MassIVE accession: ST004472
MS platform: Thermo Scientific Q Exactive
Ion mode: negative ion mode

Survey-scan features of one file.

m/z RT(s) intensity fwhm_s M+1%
195.139 148 9.9e5 5 15
129.055 148 1.5e6 6 8
297.243 149 2.1e6 6 22
83.025 149 1.1e6 3 -
253.123 149 3.9e6 5 18
213.186 149 1.2e6 5 14
242.122 150 3.1e6 5 12
244.137 150 3.0e6 5 13
199.170 151 2.7e6 6 14
269.212 152 1.3e6 7 -
296.617 153 4.7e6 7 30
299.259 154 1.1e6 7 20
461.249 156 3.7e6 5 52
695.311 156 2.3e6 7 -
923.503 156 1.2e6 5 51
188.035 156 1.2e6 15 12
171.139 156 2.5e6 6 14
233.154 157 1.7e6 6 -
155.107 157 1.2e6 5 11
138.019 157 1.1e6 9 -
253.144 157 1.4e6 5 15
417.231 157 1.0e6 5 22
271.228 158 1.0e6 6 19
165.040 158 7.8e6 6 4
627.520 158 1.4e6 6 40
157.123 159 9.4e6 5 10
655.551 159 1.4e6 5 46
149.009 159 1.4e6 6 -
205.159 159 1.3e7 5 15
343.170 159 7.3e6 5 24
202.090 160 4.2e6 5 10
555.272 160 7.5e6 10 32
486.123 160 2.5e6 6 27
315.075 160 1.1e6 5 17
314.077 161 1.6e6 5 -
91.022 161 1.2e6 4 8
313.078 161 8.3e6 5 -
221.154 161 1.0e6 5 18
78.918 162 7.1e6 7 -
189.004 162 5.3e6 6 7
268.930 162 2.2e6 4 8
161.009 162 1.3e6 11 -
211.134 162 1.2e6 6 18
117.019 163 2.3e6 14 -
445.353 163 2.2e6 6 24
94.980 163 2.1e6 20 -
404.310 163 9.7e5 8 -
434.265 163 1.6e7 6 25
512.267 163 9.2e6 6 28
456.168 163 1.1e6 6 -
498.289 163 1.1e6 6 41
454.171 163 9.6e5 7 28
417.321 164 3.2e8 7 26
374.244 164 1.3e7 6 24
437.226 164 8.0e6 7 23
403.306 164 4.6e6 9 -
417.595 164 2.4e6 3 -
143.107 164 2.1e6 6 10
381.192 164 1.9e6 7 -
95.952 164 1.8e6 3 -
509.289 164 1.6e6 5 48
417.042 164 1.5e6 2 26
531.272 164 9.8e5 9 35
507.272 164 1.1e7 4 27
101.024 164 2.7e6 5 -
241.056 164 1.3e6 6 -
389.539 164 3.1e6 2 23
511.304 164 1.2e6 4 39
483.272 164 1.8e6 4 29
239.059 165 1.1e7 6 -
439.224 165 7.8e6 7 23
223.028 165 4.7e6 6 -
417.050 165 2.3e6 4 28
231.992 165 1.2e6 5 -
248.023 165 1.6e7 9 8
393.277 165 1.2e7 5 25
110.975 165 6.2e6 11 -
248.997 165 5.4e6 7 11
95.952 165 2.1e6 5 -
240.058 165 1.7e6 5 7
420.296 165 1.2e6 6 24
390.047 165 1.1e6 2 64
179.034 165 1.1e6 7 15
417.588 165 1.7e6 2 26
412.197 165 1.2e6 7 -
357.301 166 1.3e6 6 -
93.034 166 1.1e6 5 -
80.916 166 3.1e7 8 -
78.918 166 2.7e7 8 -
216.981 166 1.3e7 6 8
365.246 166 1.3e7 6 -
296.616 166 5.9e6 5 27
126.905 166 2.4e6 13 -
119.017 166 1.8e6 20 -
695.563 166 1.6e6 4 42
89.024 166 1.4e6 12 -
413.290 166 1.4e6 5 -
554.314 166 9.7e5 10 -
396.276 166 9.6e5 6 -
389.290 167 7.1e8 7 23
255.233 167 6.1e7 6 16
409.195 167 5.5e6 7 24
366.249 167 2.5e6 6 -
417.049 167 1.7e6 4 -
667.531 167 1.7e6 4 48
329.270 167 1.5e6 7 28
389.044 167 5.5e6 4 -
375.275 167 5.4e6 9 -
367.243 167 4.2e6 5 -
155.001 167 1.6e6 82 -
329.190 168 1.3e6 4 18
390.535 168 9.6e5 3 -
431.300 168 4.0e6 6 26
121.029 169 4.4e6 14 8
361.259 169 1.4e7 6 20
413.196 169 1.7e6 5 -
227.201 169 1.1e6 6 12
376.280 169 9.9e5 9 -
119.017 169 2.0e6 9 -
467.154 169 1.1e6 11 -
279.123 169 1.1e6 5 20
95.952 170 1.5e6 2 -
263.628 170 6.3e6 6 27
473.217 170 2.9e7 6 29
528.262 170 3.5e6 5 27
488.247 170 1.1e6 4 32
101.024 171 1.7e6 7 -
268.930 171 1.2e6 6 -
270.928 171 1.3e6 5 8
94.980 172 2.3e6 11 -
433.316 172 2.8e6 5 25
445.186 172 1.6e6 5 25
445.199 172 1.6e6 5 -
512.268 173 1.4e7 5 30
87.009 173 4.3e6 7 4
461.249 173 1.8e6 6 21
225.062 173 2.4e6 4 5
165.040 174 3.9e6 4 5
514.283 174 6.1e7 6 30
115.076 174 1.7e6 6 9
491.358 175 1.1e6 4 33
144.045 176 8.8e6 4 9
463.327 176 3.2e6 4 27
158.061 176 2.5e6 10 -
410.200 177 2.3e6 4 21
134.894 177 1.8e6 3 -
439.283 177 1.1e6 4 -
192.066 177 1.6e6 6 11
393.277 178 3.7e6 9 22
365.246 179 7.5e6 8 21
242.176 179 1.4e6 5 16
330.134 179 1.4e6 4 32
422.162 181 1.3e6 5 -
582.377 181 2.2e7 5 31
554.346 181 2.0e7 5 28
602.345 181 1.5e7 5 32
578.345 181 6.4e6 5 31
619.288 181 6.3e6 5 30
599.319 181 4.7e6 5 33
452.278 181 4.5e6 5 23
500.278 181 4.3e6 6 26
626.346 181 3.8e6 5 32
532.297 181 3.4e6 6 29
524.277 181 3.1e6 5 30
579.305 181 2.6e6 6 -
580.362 181 2.6e6 4 28
524.298 181 1.7e6 5 -
480.309 181 6.1e6 5 27
602.303 181 2.1e6 6 31
556.319 181 1.5e6 6 31
584.356 181 1.1e6 4 32
558.333 182 1.2e7 6 28
530.301 182 1.1e7 7 27
578.301 182 8.6e6 6 -
554.302 182 3.7e6 6 29
580.297 182 2.5e6 6 -
172.040 183 2.9e6 9 11
204.066 183 1.3e6 9 12
464.301 183 1.0e6 8 30
224.067 185 1.9e6 15 11
258.055 185 9.9e5 7 12
71.013 186 1.3e6 25 -
85.999 190 1.8e6 40 -
141.017 197 1.7e6 41 -
406.167 208 7.0e7 7 28
95.025 208 9.7e5 10 5
92.928 210 2.0e6 42 -
94.925 210 1.4e6 42 -
158.061 238 8.8e6 37 11
80.916 243 2.3e6 26 -
78.919 243 1.9e6 26 -
293.176 247 2.3e6 14 -
189.004 249 1.1e6 21 -
248.997 251 4.8e6 19 11
89.024 251 1.0e6 29 -
157.123 256 1.5e6 10 10
422.162 258 1.5e6 4 26
555.272 259 1.4e6 6 30
241.073 260 3.3e6 4 13
87.009 261 2.3e6 26 4
95.025 261 1.5e6 5 5
70.946 261 1.3e6 5 -
514.283 262 1.7e6 17 32
72.943 262 1.0e6 8 -
816.530 264 1.8e6 5 48
840.530 264 1.1e6 5 -
405.905 265 1.8e6 3 28
849.317 265 1.5e6 19 -
444.139 265 1.1e6 21 -
405.899 267 1.7e6 2 -
406.167 269 2.9e8 14 -
408.173 269 1.0e7 14 -
378.132 269 1.7e6 14 27
406.421 269 1.4e6 2 -
92.928 269 9.7e5 2 -
405.906 270 2.3e6 6 29
407.169 270 8.4e7 14 -
366.161 270 2.2e6 17 26
442.143 270 3.6e6 19 -
406.431 270 2.2e6 1 29
146.024 270 1.0e6 22 11
443.146 272 1.0e6 20 -
405.907 275 1.5e6 5 -
254.981 280 1.6e6 22 7
70.946 284 1.4e6 13 -
150.056 400 1.5e6 90 10
204.043 401 1.2e6 87 -
168.066 404 4.7e6 90 -
329.152 420 1.0e6 15 18
293.176 421 3.1e6 16 -
295.609 431 1.7e6 4 29
287.612 431 1.4e6 4 28
288.619 431 1.1e6 4 31
582.377 432 2.2e6 4 30
554.346 432 2.1e6 4 29
602.345 432 1.4e6 4 35
514.284 432 2.2e7 4 30
558.333 432 2.0e7 5 30
578.301 432 1.4e7 4 30
554.301 432 6.2e6 4 29
480.309 432 4.6e6 4 25
512.268 432 3.4e6 4 28
452.278 432 3.2e6 4 25
602.301 432 3.1e6 4 33
219.037 432 3.1e6 51 -
500.278 432 2.6e6 4 32
524.277 432 1.9e6 4 28
296.617 432 1.1e6 5 -
530.301 432 2.0e7 5 26
556.317 432 2.2e6 5 32
221.034 432 1.0e6 46 -
619.288 432 4.1e6 5 32
599.319 432 3.8e6 4 29
192.066 433 1.3e6 6 13
524.299 433 1.3e6 5 33
409.986 461 1.3e6 41 -
331.480 461 1.1e6 41 -
106.923 464 1.3e6 41 -
279.039 464 2.6e6 24 -
327.486 464 9.7e5 40 -
197.973 465 4.2e6 41 -
246.982 465 1.2e6 41 -
301.982 465 2.3e6 41 -
354.986 465 1.9e6 41 -
355.984 465 1.9e6 40 -
250.976 465 1.3e6 41 -
303.979 466 1.9e6 41 -
330.481 466 1.8e6 40 -
462.989 466 1.6e6 40 50
299.985 466 1.0e6 41 -
108.920 466 1.3e6 41 -
199.970 466 9.9e5 41 -
87.972 466 6.8e6 41 -
193.979 466 6.7e6 41 -
89.969 466 4.7e6 41 -
125.946 466 2.2e6 41 -
329.483 466 2.2e6 40 -
123.949 466 2.2e6 41 -
74.940 466 1.1e6 41 -
357.981 466 1.1e6 41 -
356.983 467 2.1e6 41 -
464.986 468 1.1e6 41 -
140.976 468 1.1e7 41 -
142.973 468 1.1e7 41 -
195.976 468 8.9e6 41 -
144.970 468 3.5e6 41 -
70.946 469 7.6e6 41 -
72.943 469 5.7e6 41 -
248.979 469 2.1e6 41 -
328.484 469 2.0e6 40 -
128.035 470 1.1e6 32 7
124.991 474 2.8e6 6 2
101.024 474 2.2e6 8 5
302.066 475 1.0e7 25 11
92.928 475 1.8e6 51 -
94.925 475 1.2e6 50 -
216.981 475 2.1e6 8 8
326.110 475 1.1e6 8 14
304.063 476 3.4e6 23 -
162.839 476 2.1e6 4 -
100.022 477 2.5e6 10 4
134.047 477 1.6e6 24 6
144.012 477 2.7e6 10 6
303.146 478 2.3e6 6 16
157.036 480 3.0e6 18 5
129.019 480 1.2e6 11 6
122.975 480 1.7e6 14 -
139.984 480 1.5e6 11 -
132.012 480 1.4e6 15 4
261.055 481 2.0e6 11 9
134.894 482 1.6e6 24 -
226.996 482 3.2e6 23 -
182.930 482 2.7e6 13 13
258.055 482 1.0e6 19 11
228.993 483 1.1e6 22 8
160.842 484 2.1e6 12 -
197.808 484 2.1e6 25 -
195.810 484 1.6e6 25 -
209.949 488 6.5e6 26 13
89.024 508 1.5e7 17 4
103.040 510 1.4e7 13 5
189.040 517 1.0e7 12 8
197.808 519 4.7e6 1 -
160.842 519 4.0e6 1 -
195.810 519 3.8e6 1 -
162.839 519 3.7e6 1 -
199.805 519 2.2e6 1 -
164.836 519 1.2e6 1 -
282.102 529 1.2e6 10 16
218.103 530 7.9e7 10 10
281.099 530 1.2e7 11 -
254.080 530 7.6e6 10 10
437.213 530 7.3e6 6 20
146.082 530 1.0e6 9 7
203.082 537 1.0e7 25 12
582.198 537 2.1e6 11 35
164.071 543 6.5e7 28 10
147.045 544 2.6e6 28 -
160.061 550 4.3e6 8 7
130.051 554 1.3e6 8 -
116.035 556 2.4e6 8 5
349.080 557 2.0e6 7 12
126.905 557 1.5e6 44 -
146.966 558 3.8e6 71 -
582.198 558 2.5e6 12 34
130.040 558 1.4e6 5 -
130.039 560 1.7e6 3 7
201.025 560 2.1e6 39 -
268.122 560 1.4e6 10 9
130.134 561 1.7e6 5 7
146.046 564 4.4e6 6 6
128.035 565 1.0e7 6 6
130.134 565 1.7e6 3 -
144.030 565 1.2e6 11 -
237.091 565 1.7e7 7 8
337.044 565 1.3e7 7 11
187.072 565 4.5e6 7 8
231.098 565 2.1e6 7 10
360.071 565 5.3e6 7 11
305.045 566 2.1e6 6 12
216.099 566 1.7e6 7 10
134.894 569 4.5e6 11 -
136.891 569 1.5e6 9 11
116.928 571 1.1e6 10 -
130.039 573 3.2e6 4 -
94.980 573 1.5e6 55 -
293.176 575 1.3e6 73 -
130.087 576 2.5e8 32 7
226.075 576 1.3e6 18 -
212.090 577 2.0e6 33 -
132.091 577 1.1e6 29 -
119.017 579 2.3e6 98 -
130.040 579 3.2e6 3 8
130.134 583 2.4e6 1 -
130.134 589 2.4e6 14 -
146.966 594 3.4e6 31 -
209.949 596 1.5e6 27 -
130.135 601 1.5e6 3 -
271.004 604 1.4e6 46 -
126.003 607 2.5e6 35 2
125.010 607 1.2e6 35 -
124.007 608 5.5e7 35 0
79.957 608 1.3e6 40 -
249.022 608 1.8e6 23 5
130.038 608 1.8e6 3 7
130.134 609 2.0e6 9 6
130.039 610 2.0e6 8 -
130.135 616 1.4e6 5 -
130.039 617 1.1e6 8 -
148.043 625 5.9e6 67 6
176.092 649 2.6e6 42 8
180.066 665 1.2e7 59 10
146.966 665 4.2e6 40 -
208.985 686 1.2e6 68 -
141.017 694 1.3e7 69 5
222.134 694 2.5e6 6 9
201.025 694 5.1e6 28 -
121.029 696 2.3e6 401 -
128.035 698 8.9e6 5 6
146.046 698 1.1e6 5 -
